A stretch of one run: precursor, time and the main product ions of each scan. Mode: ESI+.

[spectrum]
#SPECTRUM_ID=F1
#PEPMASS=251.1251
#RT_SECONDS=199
50.9886 <3>,
105.0699 <4>,
137.0964 <3>,
153.0411 <4>,
202.0777 <100>,
203.0851 <19>,
251.1257 <48>

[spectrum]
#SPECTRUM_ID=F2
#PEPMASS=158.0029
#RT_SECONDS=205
78.9971 <1>,
97.0076 <13>,
106.9919 <18>,
114.9715 <1>,
125.0025 <100>,
130.0081 <2>,
148.0186 <10>,
152.9975 <1>,
158.0029 <10>

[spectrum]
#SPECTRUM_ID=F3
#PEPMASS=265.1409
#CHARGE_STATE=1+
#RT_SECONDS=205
101.0598 <4>,
123.0807 <6>,
169.9325 <4>,
202.0777 <100>,
203.0848 <19>,
219.1129 <10>,
233.0929 <4>,
236.2090 <3>,
247.1082 <7>,
265.1411 <63>

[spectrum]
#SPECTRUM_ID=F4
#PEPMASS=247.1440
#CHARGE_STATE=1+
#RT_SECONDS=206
124.0871 <4>,
158.0041 <4>,
182.0001 <4>,
193.8185 <4>,
202.0777 <100>,
203.0848 <28>,
220.1352 <4>,
224.1815 <4>,
229.1336 <15>,
247.1437 <23>

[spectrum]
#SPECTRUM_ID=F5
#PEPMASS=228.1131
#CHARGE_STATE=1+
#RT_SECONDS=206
91.9552 <7>,
114.9714 <28>,
119.9504 <4>,
163.9403 <49>,
181.9508 <28>,
186.9562 <34>,
198.1277 <47>,
202.0777 <100>,
203.0838 <19>,
204.9670 <10>

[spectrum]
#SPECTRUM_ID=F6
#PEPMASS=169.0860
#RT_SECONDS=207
43.0178 <6>,
81.0699 <21>,
95.0854 <5>,
109.0648 <100>,
111.0441 <24>,
123.0804 <42>,
127.0753 <17>,
141.0912 <8>,
151.0755 <11>,
169.0860 <61>

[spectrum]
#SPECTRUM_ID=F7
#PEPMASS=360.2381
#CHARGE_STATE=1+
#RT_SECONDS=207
67.9062 <3>,
162.8335 <3>,
184.1337 <3>,
202.0777 <100>,
202.1436 <8>,
203.0847 <20>,
270.1701 <3>,
288.1802 <13>,
342.2286 <3>,
360.2385 <31>

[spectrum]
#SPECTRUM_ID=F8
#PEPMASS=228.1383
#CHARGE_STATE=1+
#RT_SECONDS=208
91.9556 <5>,
114.9715 <24>,
119.9505 <5>,
163.9403 <40>,
181.9510 <25>,
186.9564 <33>,
202.0777 <100>,
203.0839 <21>,
204.9671 <11>,
228.1381 <52>

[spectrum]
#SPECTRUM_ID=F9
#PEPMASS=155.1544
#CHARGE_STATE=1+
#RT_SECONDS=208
72.9371 <14>,
90.9477 <8>,
95.0855 <3>,
97.0647 <2>,
109.0646 <4>,
109.1013 <5>,
113.9637 <82>,
131.9743 <59>,
137.0960 <3>,
155.1543 <100>

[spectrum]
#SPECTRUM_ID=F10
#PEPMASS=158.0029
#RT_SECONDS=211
78.9971 <1>,
97.0076 <11>,
106.9919 <19>,
114.9716 <2>,
125.0025 <100>,
130.0077 <3>,
148.0186 <10>,
152.9976 <1>,
158.0028 <10>

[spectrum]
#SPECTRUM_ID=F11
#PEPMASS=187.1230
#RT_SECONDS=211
55.9344 <31>,
91.9554 <32>,
114.9714 <88>,
119.9504 <29>,
119.9751 <17>,
135.9455 <16>,
136.9531 <19>,
163.9403 <97>,
181.9508 <100>,
187.1228 <87>

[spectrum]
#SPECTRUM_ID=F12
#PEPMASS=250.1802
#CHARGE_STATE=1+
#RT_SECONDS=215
65.9199 <3>,
152.1551 <2>,
185.9275 <3>,
202.0777 <100>,
203.0848 <19>,
204.1377 <3>,
208.9441 <4>,
226.9546 <8>,
232.1331 <4>,
250.1795 <47>

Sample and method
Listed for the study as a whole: Synechococcus, environmental samples
MS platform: Orbitrap Exploris 480
Study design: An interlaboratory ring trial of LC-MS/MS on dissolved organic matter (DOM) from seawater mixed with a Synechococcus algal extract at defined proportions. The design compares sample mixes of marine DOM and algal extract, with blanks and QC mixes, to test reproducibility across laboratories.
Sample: material: algal extract only; method: Pos mode, MS2, Orbitrap Exploris 480, C18
Dataset: DOM Interlab Ring Trial LCMS - Lab 26
